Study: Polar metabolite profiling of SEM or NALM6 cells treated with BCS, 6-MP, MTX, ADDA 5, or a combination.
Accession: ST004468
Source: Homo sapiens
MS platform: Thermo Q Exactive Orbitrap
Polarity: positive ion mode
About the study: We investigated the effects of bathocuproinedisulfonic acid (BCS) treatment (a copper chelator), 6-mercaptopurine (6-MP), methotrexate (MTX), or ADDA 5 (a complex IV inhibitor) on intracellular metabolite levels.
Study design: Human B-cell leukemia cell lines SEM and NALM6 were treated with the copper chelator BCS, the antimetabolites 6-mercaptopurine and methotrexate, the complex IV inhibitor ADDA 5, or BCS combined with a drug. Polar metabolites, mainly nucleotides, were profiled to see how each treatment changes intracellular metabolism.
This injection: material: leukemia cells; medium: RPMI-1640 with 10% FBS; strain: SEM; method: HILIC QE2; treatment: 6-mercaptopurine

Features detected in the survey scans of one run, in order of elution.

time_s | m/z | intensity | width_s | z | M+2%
542 | 456.071 | 1.9e5 | 15 | - | -
542 | 429.125 | 1.8e5 | 12 | - | -
542 | 279.118 | 1.2e5 | 22 | - | -
542 | 366.102 | 1.0e5 | 15 | - | -
544 | 355.067 | 7.1e5 | 31 | - | -
544 | 339.108 | 4.6e5 | 9 | - | -
544 | 301.066 | 1.5e5 | 13 | - | -
544 | 345.077 | 1.5e5 | 15 | - | -
544 | 415.097 | 1.4e5 | 28 | - | -
544 | 375.103 | 1.3e5 | 21 | - | -
544 | 410.118 | 1.1e5 | 10 | - | -
545 | 128.143 | 1.5e5 | 21 | - | -
545 | 374.130 | 1.1e5 | 6 | - | -
547 | 243.097 | 6.9e5 | 19 | - | -
547 | 686.096 | 4.0e5 | 12 | - | -
547 | 200.184 | 1.6e5 | 26 | - | -
547 | 706.008 | 1.3e5 | 10 | - | -
547 | 384.090 | 1.3e5 | 13 | - | -
547 | 164.143 | 9.8e4 | 12 | - | -
547 | 389.065 | 9.1e4 | 13 | - | -
548 | 428.036 | 2.9e5 | 9 | - | -
548 | 542.068 | 2.8e5 | 13 | - | -
548 | 332.561 | 2.5e5 | 16 | - | -
548 | 85.051 | 2.3e5 | 6 | - | -
548 | 356.071 | 1.1e5 | 15 | - | -
548 | 330.081 | 8.8e4 | 10 | - | -
550 | 123.055 | 9.9e5 | 19 | - | -
550 | 136.062 | 7.2e5 | 13 | - | -
550 | 73.790 | 5.7e5 | 12 | - | -
550 | 73.789 | 1.7e5 | 15 | - | -
550 | 167.048 | 1.6e5 | 6 | - | -
551 | 147.068 | 9.5e5 | 15 | - | -
551 | 192.087 | 7.2e5 | 35 | - | -
551 | 130.035 | 2.9e5 | 18 | - | -
551 | 110.027 | 2.7e5 | 18 | - | -
551 | 318.092 | 1.3e5 | 19 | - | -
551 | 239.149 | 1.2e5 | 26 | - | -
553 | 236.076 | 1.0e6 | 10 | - | -
553 | 183.040 | 9.3e5 | 13 | - | -
553 | 437.092 | 8.6e5 | 15 | 1 | -
553 | 130.089 | 4.9e5 | 16 | - | -
553 | 351.103 | 2.2e5 | 42 | - | -
553 | 72.044 | 1.2e5 | 32 | - | -
553 | 390.102 | 1.1e5 | 9 | - | -
554 | 169.058 | 4.6e5 | 15 | - | -
554 | 128.018 | 4.2e5 | 12 | - | -
554 | 416.067 | 3.8e5 | 25 | - | -
554 | 85.028 | 3.6e5 | 9 | - | -
554 | 147.056 | 3.3e5 | 12 | - | -
554 | 148.004 | 2.8e5 | 12 | - | -
554 | 541.142 | 1.8e5 | 19 | - | -
554 | 163.133 | 1.7e5 | 51 | - | -
554 | 486.071 | 1.6e5 | 12 | - | -
556 | 144.982 | 5.3e5 | 45 | - | -
556 | 213.160 | 2.5e5 | 28 | - | -
556 | 211.108 | 2.4e5 | 37 | - | -
556 | 75.031 | 2.3e5 | 15 | - | -
556 | 848.132 | 2.1e5 | 9 | - | -
557 | 153.030 | 4.5e5 | 12 | - | -
557 | 626.978 | 3.0e5 | 20 | - | -
557 | 80.049 | 2.1e5 | 19 | - | -
557 | 507.126 | 2.0e5 | 13 | - | -
557 | 393.289 | 1.8e5 | 16 | - | -
557 | 399.250 | 1.7e5 | 34 | - | -
558 | 368.081 | 7.3e5 | 18 | - | -
558 | 129.066 | 6.8e5 | 20 | - | -
558 | 394.078 | 5.0e5 | 15 | - | -
558 | 130.061 | 4.5e5 | 10 | - | -
558 | 112.039 | 4.4e5 | 26 | - | -
558 | 130.038 | 4.0e5 | 10 | - | -
558 | 463.119 | 2.8e5 | 20 | - | -
558 | 377.028 | 1.9e5 | 9 | - | -
558 | 73.028 | 1.9e5 | 15 | - | -
560 | 209.077 | 1.1e6 | 34 | - | -
560 | 375.040 | 8.1e5 | 25 | 1 | -
560 | 130.058 | 5.8e5 | 19 | - | -
560 | 178.043 | 5.1e5 | 18 | - | -
560 | 102.074 | 4.8e5 | 15 | - | -
560 | 130.040 | 4.6e5 | 13 | - | -
560 | 344.097 | 2.6e5 | 26 | - | -
560 | 567.050 | 2.0e5 | 20 | - | -
560 | 363.062 | 1.7e5 | 13 | - | -
560 | 145.061 | 1.6e5 | 12 | - | -
560 | 168.066 | 1.6e5 | 10 | - | -
560 | 182.101 | 1.5e5 | 15 | - | -
561 | 222.061 | 3.8e5 | 22 | - | -
561 | 228.050 | 2.2e5 | 16 | - | -
561 | 163.112 | 1.9e5 | 41 | - | -
561 | 351.054 | 1.4e5 | 9 | - | -
563 | 365.082 | 5.4e5 | 18 | - | -
563 | 551.073 | 4.9e5 | 20 | 1 | -
563 | 473.119 | 3.7e5 | 12 | - | -
563 | 344.072 | 3.4e5 | 12 | - | -
563 | 377.086 | 3.1e5 | 18 | - | -
563 | 312.082 | 2.4e5 | 18 | - | -
563 | 159.029 | 2.2e5 | 16 | - | -
563 | 207.061 | 1.8e5 | 13 | - | -
564 | 267.061 | 7.3e5 | 13 | - | -
564 | 493.111 | 7.0e5 | 12 | 1 | -
564 | 381.113 | 5.9e5 | 25 | - | -
564 | 363.114 | 5.8e5 | 18 | - | -
564 | 365.104 | 4.8e5 | 15 | - | -
564 | 517.130 | 3.9e5 | 16 | - | -
564 | 234.061 | 3.5e5 | 25 | - | -
564 | 284.028 | 3.3e5 | 13 | - | -
564 | 272.087 | 3.3e5 | 12 | - | -
564 | 334.075 | 2.6e5 | 20 | - | -
564 | 255.016 | 2.5e5 | 16 | - | -
564 | 334.124 | 2.2e5 | 15 | - | -
564 | 146.980 | 2.1e5 | 35 | - | -
564 | 375.091 | 2.1e5 | 29 | - | -
564 | 360.149 | 2.1e5 | 13 | - | -
564 | 296.051 | 2.1e5 | 12 | - | -
564 | 343.075 | 1.8e5 | 19 | - | -
564 | 393.113 | 1.6e5 | 18 | - | -
564 | 414.059 | 1.5e5 | 7 | - | -
564 | 348.103 | 1.4e5 | 16 | - | -
566 | 197.056 | 1.1e6 | 15 | - | -
566 | 311.050 | 9.6e5 | 10 | - | -
566 | 179.045 | 8.3e5 | 12 | - | -
566 | 157.061 | 7.7e5 | 13 | - | -
566 | 209.056 | 5.9e5 | 10 | - | -
566 | 447.104 | 4.9e5 | 10 | - | -
566 | 158.154 | 4.9e5 | 18 | - | -
566 | 213.087 | 4.6e5 | 18 | - | -
566 | 276.998 | 4.6e5 | 18 | - | -
566 | 193.054 | 4.1e5 | 16 | - | -
566 | 308.097 | 4.0e5 | 18 | - | -
566 | 113.023 | 4.0e5 | 23 | - | -
566 | 181.061 | 2.8e5 | 19 | - | -
566 | 223.071 | 2.5e5 | 18 | - | -
566 | 272.076 | 2.4e5 | 16 | - | -
566 | 317.048 | 2.2e5 | 10 | - | -
566 | 354.103 | 2.1e5 | 13 | - | -
566 | 435.019 | 2.0e5 | 10 | - | -
566 | 244.081 | 2.0e5 | 12 | - | -
566 | 451.119 | 1.9e5 | 7 | - | -
566 | 70.029 | 1.8e5 | 9 | - | -
566 | 363.103 | 1.6e5 | 20 | - | -
566 | 474.083 | 1.4e5 | 13 | - | -
566 | 100.039 | 1.4e5 | 18 | - | -
567 | 95.013 | 1.1e6 | 20 | - | -
567 | 351.043 | 9.7e5 | 13 | - | -
567 | 74.024 | 8.8e5 | 12 | - | -
567 | 136.060 | 8.3e5 | 12 | - | -
567 | 90.055 | 7.8e5 | 12 | - | -
567 | 204.044 | 5.3e5 | 18 | - | -
567 | 134.058 | 5.2e5 | 10 | - | -
567 | 318.081 | 5.2e5 | 15 | - | -
567 | 306.081 | 5.1e5 | 13 | - | -
567 | 237.006 | 4.0e5 | 18 | - | -
567 | 264.084 | 3.9e5 | 10 | - | -
567 | 170.045 | 3.2e5 | 13 | - | -
567 | 262.103 | 2.8e5 | 13 | - | -
567 | 163.050 | 2.4e5 | 13 | - | -
567 | 359.108 | 2.2e5 | 19 | - | -
567 | 171.029 | 2.2e5 | 10 | - | -
567 | 406.097 | 2.1e5 | 19 | - | -
567 | 199.071 | 2.1e5 | 13 | - | -
567 | 350.108 | 1.9e5 | 16 | - | -
567 | 258.054 | 1.8e5 | 12 | - | -
567 | 373.037 | 1.8e5 | 12 | - | -
567 | 452.103 | 1.7e5 | 18 | - | -
567 | 426.123 | 1.6e5 | 10 | - | -
567 | 319.077 | 1.6e5 | 12 | - | -
567 | 178.123 | 1.4e5 | 16 | - | -
567 | 212.055 | 1.4e5 | 16 | - | -
567 | 323.119 | 1.1e5 | 7 | - | -
569 | 199.021 | 1.2e6 | 15 | - | -
569 | 232.043 | 1.1e6 | 13 | - | -
569 | 190.071 | 1.0e6 | 12 | - | -
569 | 378.083 | 9.8e5 | 23 | - | -
569 | 382.042 | 9.0e5 | 15 | - | -
569 | 393.102 | 7.8e5 | 15 | - | -
569 | 429.059 | 6.1e5 | 12 | 1 | -
569 | 274.103 | 5.5e5 | 25 | - | -
569 | 340.087 | 5.0e5 | 16 | - | -
569 | 324.092 | 4.9e5 | 20 | - | -
569 | 86.060 | 4.9e5 | 12 | - | -
569 | 265.103 | 4.4e5 | 20 | - | -
569 | 176.056 | 4.3e5 | 12 | - | -
569 | 206.066 | 4.2e5 | 16 | - | -
569 | 214.032 | 4.2e5 | 12 | - | -
569 | 218.066 | 4.1e5 | 18 | - | -
569 | 230.027 | 3.6e5 | 12 | - | -
569 | 421.107 | 3.4e5 | 15 | - | -
569 | 434.093 | 3.4e5 | 19 | - | -
569 | 352.087 | 3.4e5 | 26 | - | -
569 | 399.012 | 3.2e5 | 13 | - | -
569 | 320.108 | 3.0e5 | 15 | - | -
569 | 320.060 | 3.0e5 | 13 | - | -
569 | 385.069 | 2.6e5 | 9 | - | -
569 | 189.087 | 2.6e5 | 20 | - | -
569 | 356.058 | 2.5e5 | 10 | - | -
569 | 111.008 | 2.5e5 | 25 | - | -
569 | 377.118 | 2.4e5 | 20 | - | -
569 | 431.093 | 2.4e5 | 29 | - | -
569 | 384.089 | 2.4e5 | 16 | - | -
569 | 456.058 | 2.4e5 | 28 | - | -
569 | 365.118 | 2.1e5 | 18 | - | -
569 | 428.093 | 2.0e5 | 9 | - | -
569 | 138.055 | 2.0e5 | 35 | - | -
569 | 305.049 | 2.0e5 | 15 | - | -
569 | 97.028 | 1.9e5 | 38 | - | -
569 | 349.087 | 1.9e5 | 20 | - | -
569 | 252.071 | 1.9e5 | 18 | - | -
569 | 309.092 | 1.9e5 | 9 | - | -
569 | 360.092 | 1.9e5 | 29 | - | -
569 | 323.060 | 1.8e5 | 12 | - | -
569 | 348.092 | 1.7e5 | 18 | - | -
569 | 298.053 | 1.7e5 | 10 | - | -
569 | 244.043 | 1.6e5 | 7 | - | -
569 | 124.063 | 1.6e5 | 18 | - | -
569 | 415.097 | 1.6e5 | 13 | - | -
569 | 182.045 | 1.5e5 | 13 | - | -
569 | 113.035 | 1.5e5 | 15 | - | -
569 | 117.102 | 1.5e5 | 16 | - | -
569 | 167.034 | 1.5e5 | 35 | - | -
569 | 331.113 | 1.4e5 | 12 | - | -
569 | 417.113 | 1.4e5 | 12 | - | -
569 | 143.034 | 1.4e5 | 15 | - | -
569 | 124.039 | 1.4e5 | 32 | - | -
569 | 208.082 | 1.2e5 | 10 | - | -
569 | 211.071 | 1.2e5 | 16 | - | -
570 | 178.071 | 8.1e5 | 12 | - | -
570 | 361.085 | 8.0e5 | 10 | - | -
570 | 537.041 | 8.0e5 | 13 | 1 | -
570 | 264.071 | 7.9e5 | 16 | - | -
570 | 316.065 | 7.9e5 | 13 | - | -
570 | 364.123 | 7.9e5 | 20 | - | -
570 | 301.052 | 6.8e5 | 9 | - | -
570 | 134.045 | 6.2e5 | 9 | - | -
570 | 155.045 | 6.0e5 | 9 | - | -
570 | 249.071 | 5.7e5 | 10 | - | -
570 | 345.043 | 5.5e5 | 7 | - | -
570 | 296.097 | 5.5e5 | 18 | - | -
570 | 364.098 | 5.2e5 | 12 | - | -
570 | 213.048 | 5.1e5 | 10 | - | -
570 | 433.108 | 4.6e5 | 42 | - | -
570 | 160.060 | 4.3e5 | 19 | - | -
570 | 164.055 | 4.3e5 | 10 | - | -
570 | 415.081 | 4.2e5 | 20 | - | -
570 | 127.039 | 3.8e5 | 12 | - | -
570 | 323.108 | 3.6e5 | 18 | - | -
570 | 195.077 | 3.5e5 | 16 | - | -
570 | 235.092 | 3.1e5 | 16 | - | -
570 | 312.092 | 3.1e5 | 22 | - | -
570 | 261.071 | 3.1e5 | 10 | - | -
570 | 350.119 | 2.9e5 | 19 | - | -
570 | 346.113 | 2.8e5 | 22 | - | -
570 | 216.050 | 2.7e5 | 12 | - | -
570 | 200.056 | 2.6e5 | 16 | - | -
570 | 183.076 | 2.3e5 | 13 | - | -
570 | 413.064 | 2.0e5 | 13 | - | -
570 | 301.066 | 1.8e5 | 13 | - | -
570 | 271.092 | 1.7e5 | 18 | - | -
570 | 424.108 | 1.7e5 | 10 | - | -
570 | 407.129 | 1.7e5 | 19 | - | -
570 | 391.017 | 1.6e5 | 19 | - | -
570 | 331.076 | 1.6e5 | 20 | - | -
570 | 304.113 | 1.3e5 | 10 | - | -
572 | 172.060 | 1.1e6 | 10 | - | -
572 | 181.097 | 6.6e5 | 40 | - | -
572 | 87.044 | 5.0e5 | 15 | - | -
572 | 295.113 | 4.9e5 | 29 | - | -
572 | 363.053 | 3.2e5 | 9 | - | -
572 | 222.097 | 3.1e5 | 16 | - | -
572 | 281.061 | 3.1e5 | 29 | - | -
572 | 376.086 | 2.5e5 | 25 | - | -
572 | 101.060 | 2.5e5 | 13 | - | -
572 | 366.102 | 2.2e5 | 22 | - | -
572 | 88.022 | 2.0e5 | 100 | - | -
572 | 423.124 | 2.0e5 | 35 | - | -
572 | 553.998 | 1.8e5 | 10 | - | -
572 | 375.103 | 1.8e5 | 19 | - | -
572 | 126.019 | 1.7e5 | 12 | - | -
572 | 204.087 | 1.7e5 | 19 | - | -
572 | 540.044 | 1.5e5 | 7 | - | -
573 | 508.110 | 6.8e5 | 7 | - | -
573 | 232.093 | 4.4e5 | 18 | - | -
573 | 265.111 | 4.1e5 | 35 | - | -
573 | 246.108 | 2.6e5 | 10 | - | -
573 | 285.070 | 2.4e5 | 18 | - | -
573 | 386.119 | 1.8e5 | 19 | - | -
573 | 136.039 | 1.5e5 | 25 | - | -
575 | 355.068 | 8.6e5 | 9 | - | -
575 | 203.114 | 3.5e5 | 12 | - | -
575 | 369.053 | 2.9e5 | 10 | - | -
575 | 155.081 | 2.1e5 | 59 | - | -
575 | 100.076 | 2.0e5 | 13 | - | -
575 | 380.167 | 1.5e5 | 9 | - | -
575 | 345.092 | 1.5e5 | 10 | - | -
575 | 120.044 | 1.4e5 | 7 | - | -
576 | 302.098 | 9.3e5 | 15 | - | -
576 | 338.119 | 7.1e5 | 12 | - | -
576 | 148.051 | 4.6e5 | 9 | - | -
576 | 509.161 | 3.0e5 | 6 | - | -
576 | 148.048 | 2.3e5 | 13 | - | -
576 | 163.112 | 1.7e5 | 15 | - | -
576 | 75.031 | 1.6e5 | 10 | - | -
577 | 241.082 | 6.4e5 | 12 | - | -
577 | 317.083 | 3.1e5 | 9 | - | -
577 | 107.065 | 2.7e5 | 15 | - | -
577 | 80.049 | 2.0e5 | 18 | - | -
577 | 227.103 | 1.8e5 | 10 | - | -
577 | 132.056 | 1.6e5 | 15 | - | -
577 | 114.055 | 1.2e5 | 10 | - | -
579 | 149.058 | 1.0e6 | 15 | - | -
579 | 76.039 | 8.6e5 | 13 | - | -
579 | 85.028 | 6.7e5 | 16 | - | -
579 | 198.051 | 6.5e5 | 15 | - | -
579 | 89.055 | 3.1e5 | 12 | - | -
579 | 538.134 | 2.9e5 | 15 | - | -
579 | 399.250 | 1.3e5 | 15 | - | -
580 | 131.034 | 1.1e6 | 15 | - | -
580 | 96.044 | 8.5e5 | 23 | - | -
580 | 604.060 | 3.2e5 | 12 | - | -
580 | 145.050 | 1.8e5 | 13 | - | -
580 | 80.973 | 1.3e5 | 12 | - | -
582 | 184.007 | 4.7e5 | 18 | - | -
582 | 237.108 | 4.7e5 | 19 | - | -
582 | 148.070 | 3.0e5 | 15 | - | -
582 | 230.113 | 1.8e5 | 9 | - | -
582 | 194.085 | 1.6e5 | 32 | - | -
583 | 110.057 | 8.0e5 | 13 | - | -
583 | 216.063 | 7.9e5 | 12 | - | -
583 | 584.145 | 3.1e5 | 31 | - | -
583 | 115.039 | 2.1e5 | 13 | - | -
583 | 147.092 | 2.1e5 | 40 | - | -
583 | 150.076 | 2.0e5 | 16 | - | -
583 | 123.100 | 1.7e5 | 35 | - | -
583 | 89.071 | 1.6e5 | 22 | - | -
583 | 122.071 | 1.4e5 | 23 | - | -
585 | 389.120 | 7.9e5 | 10 | - | -
585 | 166.063 | 4.8e5 | 15 | - | -
585 | 71.073 | 4.4e5 | 16 | - | -
585 | 222.029 | 4.0e5 | 16 | - | -
585 | 166.026 | 3.9e5 | 16 | - | -
585 | 388.087 | 2.4e5 | 13 | - | -
585 | 240.107 | 2.4e5 | 19 | - | -
585 | 162.072 | 2.4e5 | 15 | - | -
585 | 124.087 | 2.3e5 | 28 | - | -
585 | 270.102 | 2.1e5 | 57 | - | -
585 | 787.125 | 2.1e5 | 7 | - | -
585 | 247.140 | 1.9e5 | 15 | - | -
585 | 433.330 | 1.9e5 | 28 | - | -
585 | 407.081 | 1.8e5 | 16 | - | -
585 | 516.152 | 1.6e5 | 18 | - | -
585 | 390.102 | 1.6e5 | 15 | - | -
586 | 86.096 | 7.3e5 | 18 | - | -
586 | 136.064 | 5.5e5 | 4 | - | -
586 | 298.096 | 4.3e5 | 20 | - | -
586 | 80.973 | 3.8e5 | 12 | - | -
586 | 395.160 | 3.5e5 | 9 | - | -
586 | 263.049 | 2.6e5 | 22 | - | -
588 | 118.065 | 1.6e5 | 29 | - | -
588 | 126.003 | 1.3e5 | 15 | - | -
588 | 389.071 | 1.2e5 | 9 | - | -
588 | 306.082 | 1.1e5 | 10 | - | -
589 | 184.087 | 8.6e5 | 26 | - | -
589 | 427.105 | 4.2e5 | 10 | - | -
589 | 368.082 | 3.3e5 | 16 | - | -
589 | 164.067 | 2.2e5 | 44 | - | -
591 | 345.105 | 1.5e5 | 10 | - | -
592 | 88.039 | 1.1e6 | 7 | - | -
592 | 710.116 | 7.9e5 | 9 | - | -
592 | 184.057 | 5.3e5 | 18 | - | -
592 | 184.091 | 4.8e5 | 28 | - | -
592 | 161.096 | 1.9e5 | 41 | - | -
592 | 340.028 | 1.6e5 | 7 | - | -
592 | 147.073 | 1.2e5 | 13 | - | -
594 | 139.055 | 1.1e6 | 10 | - | -
594 | 116.034 | 5.5e5 | 12 | - | -
594 | 136.061 | 5.0e5 | 16 | - | -
594 | 204.044 | 1.8e5 | 13 | - | -
594 | 399.250 | 1.7e5 | 31 | - | -
594 | 76.458 | 1.5e5 | 12 | - | -
594 | 338.342 | 1.2e5 | 10 | - | -
594 | 513.087 | 8.7e4 | 7 | - | -
595 | 691.137 | 6.0e5 | 13 | 1 | -
595 | 437.092 | 5.7e5 | 20 | - | -
595 | 311.050 | 4.8e5 | 12 | - | -
595 | 528.055 | 4.1e5 | 18 | - | -
595 | 428.093 | 4.0e5 | 13 | - | -
595 | 92.046 | 2.1e5 | 12 | - | -
595 | 340.988 | 1.9e5 | 13 | - | -
595 | 267.060 | 1.1e5 | 9 | - | -
595 | 529.048 | 1.1e5 | 9 | - | -
597 | 230.027 | 2.1e5 | 13 | - | -
597 | 159.076 | 1.8e5 | 20 | - | -
597 | 430.037 | 1.8e5 | 12 | - | -
597 | 184.103 | 1.8e5 | 12 | - | -
597 | 198.185 | 1.7e5 | 23 | - | -
597 | 126.266 | 1.3e5 | 12 | - | -
598 | 86.096 | 4.3e5 | 7 | - | -
598 | 376.098 | 3.6e5 | 12 | - | -
598 | 376.026 | 3.4e5 | 12 | - | -
598 | 309.079 | 2.3e5 | 12 | - | -
598 | 135.048 | 2.0e5 | 10 | - | -
598 | 433.331 | 1.7e5 | 22 | - | -
